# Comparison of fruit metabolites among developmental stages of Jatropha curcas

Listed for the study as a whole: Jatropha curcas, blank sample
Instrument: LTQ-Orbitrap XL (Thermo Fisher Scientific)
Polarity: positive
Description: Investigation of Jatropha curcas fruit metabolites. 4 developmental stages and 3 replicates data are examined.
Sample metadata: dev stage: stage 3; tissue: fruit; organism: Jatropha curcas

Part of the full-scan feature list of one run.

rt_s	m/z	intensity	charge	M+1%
1038	300.202	2.5e5	1	10
1038	283.175	9.8e4	-	-
1038	328.233	8.6e4	-	-
1038	664.172	8.5e4	-	-
1038	299.076	8.1e4	-	-
1038	265.143	5.2e4	-	-
1040	887.260	1.7e5	1	41
1040	599.197	9.2e4	1	29
1040	290.523	6.7e4	-	-
1040	431.286	4.5e4	-	-
1040	616.223	4.1e4	-	-
1040	437.144	3.9e4	-	-
1042	485.092	3.3e5	1	18
1042	467.082	2.8e5	1	20
1042	333.081	2.6e5	1	16
1042	507.074	1.6e5	1	17
1042	282.536	1.6e5	2	22
1042	527.061	1.4e5	1	20
1042	986.205	1.1e5	-	-
1042	153.018	8.9e4	-	-
1042	297.061	8.5e4	-	-
1042	171.029	7.9e4	-	-
1042	279.050	7.6e4	-	-
1042	1052.457	6.5e4	2	124
1042	555.056	5.6e4	-	-
1042	523.048	5.3e4	-	-
1042	509.051	5.2e4	-	-
1042	274.548	5.2e4	-	-
1042	1093.366	3.4e4	-	-
1042	375.128	3.2e4	-	-
1044	743.203	7.8e4	1	28
1044	656.182	3.4e4	-	-
1046	959.100	9.3e4	1	25
1046	677.207	6.9e4	1	34
1046	498.292	4.7e4	-	-
1046	694.234	3.8e4	1	36
1048	615.192	6.3e4	-	-
1048	380.091	5.3e4	-	-
1048	1127.106	3.8e4	-	-
1048	438.103	3.2e4	-	-
1050	331.102	2.9e5	1	17
1050	1145.116	8.0e4	1	60
1050	1301.334	5.0e4	1	85
1050	589.319	4.2e4	-	-
1050	1332.166	3.9e4	-	-
1050	235.169	3.3e4	-	-
1052	819.089	1.7e5	1	35
1052	1006.137	7.1e4	-	-
1052	206.045	6.2e4	-	-
1052	641.561	3.2e4	-	-
1052	300.192	3.2e4	-	-
1052	185.117	3.0e4	-	-
1054	346.149	1.5e5	-	-
1054	398.202	1.4e5	1	14
1054	1258.659	5.1e4	-	-
1056	435.128	1.2e5	-	-
1057	262.155	3.6e4	-	-
1057	102.089	3.1e4	-	-
1059	985.080	4.5e4	-	-
1061	163.096	2.4e5	-	-
1061	325.149	1.4e5	-	-
1061	275.121	1.3e5	-	-
1061	251.653	9.0e4	-	-
1061	395.113	8.8e4	-	-
1061	117.091	8.0e4	-	-
1061	316.223	5.1e4	-	-
1061	347.131	3.5e4	-	-
1063	171.149	3.4e5	-	-
1063	497.092	7.0e4	-	-
1063	583.166	4.9e4	-	-
1063	1109.094	3.4e4	-	-
1065	234.134	1.2e5	-	-
1065	611.160	6.4e4	-	-
1067	235.175	6.4e4	-	-
1069	235.185	6.4e4	-	-
1069	332.181	4.2e4	-	-
1071	967.068	1.6e5	1	47
1071	467.118	1.4e5	1	25
1071	398.202	9.1e4	-	-
1071	305.065	9.0e4	-	-
1071	799.062	8.2e4	1	41
1071	817.073	8.1e4	-	-
1071	826.131	6.6e4	1	42
1071	415.197	5.3e4	-	-
1071	639.083	4.2e4	-	-
1071	265.155	3.8e4	-	-
1071	541.947	3.3e4	-	-
1072	103.112	1.5e5	-	-
1072	983.063	1.3e5	1	51
1072	1004.121	7.4e4	1	54
1072	1154.117	7.4e4	1	59
1072	430.208	4.9e4	-	-
1072	595.165	3.5e4	-	-
1074	1170.111	6.0e4	1	59
1076	235.169	3.4e4	-	-
1078	253.164	6.6e4	-	-
1078	270.191	4.3e4	-	-
1078	298.222	3.8e4	-	-
1080	145.050	3.4e5	-	-
1080	312.165	2.2e5	-	-
